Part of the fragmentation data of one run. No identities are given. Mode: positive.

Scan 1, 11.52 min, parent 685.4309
685.4302	999
410.8539	29
342.8644	27
226.9509	416
218.9184	77
216.9213	313
200.9506	94
158.9624	165
90.9752	131

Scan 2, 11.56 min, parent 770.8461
430.9124	100
362.9236	216
294.9381	83
227.9529	27
226.9505	999
200.9503	26
158.9624	161
90.9758	64

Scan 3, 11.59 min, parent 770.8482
430.9118	168
362.9249	243
294.9366	95
228.9549	21
227.9521	35
226.9498	999
200.9511	27
158.9627	193
90.9762	40

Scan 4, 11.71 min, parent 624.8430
623.0247	163
622.4152	23
622.0244	999
621.4145	22
558.0140	40
540.0018	134
477.9870	31
393.9684	44
354.8880	22
352.8910	30
226.9507	520
218.9180	82
216.9220	286
200.9498	86
158.9623	264
148.9342	24
90.9769	99
80.9489	30

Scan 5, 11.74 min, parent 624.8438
623.0292	183
622.0252	999
621.4137	33
558.0120	36
540.0057	107
477.9919	22
475.9875	23
415.9714	27
362.9280	24
352.8973	63
226.9515	579
218.9207	110
216.9212	337
200.9511	114
158.9638	256
90.9765	99
80.9480	32

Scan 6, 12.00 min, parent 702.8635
430.9130	50
362.9275	132
294.9383	62
227.9542	41
226.9513	999
216.9225	24
200.9510	48
158.9639	298
90.9775	67

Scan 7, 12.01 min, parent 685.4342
685.4322	999
683.4236	96
682.4141	46
354.8965	62
352.9013	92
336.9261	52
243.9425	44
226.9504	443
218.9198	92
216.9218	372
208.8894	50
200.9533	92
158.9627	291
107.9668	54
90.9760	57
80.9470	41

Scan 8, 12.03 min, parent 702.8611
430.9107	55
362.9268	120
294.9393	44
243.9390	21
228.9546	28
227.9564	39
226.9510	999
216.9233	51
200.9526	57
158.9640	292
90.9762	57

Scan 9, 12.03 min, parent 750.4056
713.3859	32
712.3816	200
711.3790	549
710.3830	521
709.3798	999
226.9521	74
218.9187	27
216.9218	86
200.9515	25
158.9635	32

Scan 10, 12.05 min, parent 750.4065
713.3821	27
712.3835	192
711.3791	543
710.3815	482
709.3787	999
693.3480	21
226.9516	86
218.9184	23
216.9233	51
200.9507	23
158.9634	40

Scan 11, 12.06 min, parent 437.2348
437.2352	999
435.2500	31
435.2157	23
252.8771	31
184.8916	25

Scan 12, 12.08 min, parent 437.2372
437.2351	999
435.2230	56
371.1631	36
252.8741	72
184.8884	116
107.9678	27
90.9752	28

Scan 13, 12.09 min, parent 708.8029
707.1790	49
641.3232	47
368.8802	106
336.9241	227
268.9391	47
243.9379	102
242.9425	54
226.9526	358
218.9218	60
216.9236	213
200.9519	999
174.9525	85
158.9629	155
90.9764	52
64.9809	49

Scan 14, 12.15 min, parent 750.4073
712.3748	30
711.3773	89
710.3942	55
709.3750	107
672.7967	28
480.8412	29
478.8434	41
430.9039	31
422.8795	50
420.8806	91
412.8544	112
410.8569	201
396.8796	24
394.8869	30
378.9233	29
362.9307	53
354.8943	27
353.8967	25
352.8970	252
344.8647	62
342.8676	127
336.9309	37
326.9123	28
284.9130	71
276.8732	39
227.9572	27
226.9520	999
219.9237	27
218.9202	230
216.9221	775
206.8934	42
200.9521	151
158.9644	169
90.9773	59
82.9469	32
80.9493	27

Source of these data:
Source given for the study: Marine Sediment
Instrument: impact
Study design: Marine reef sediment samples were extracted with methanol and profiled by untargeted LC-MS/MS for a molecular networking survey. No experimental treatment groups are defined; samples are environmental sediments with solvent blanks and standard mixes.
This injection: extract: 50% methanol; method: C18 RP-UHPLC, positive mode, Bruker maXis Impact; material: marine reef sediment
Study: SEED Sediment Samples Dec 2018
MassIVE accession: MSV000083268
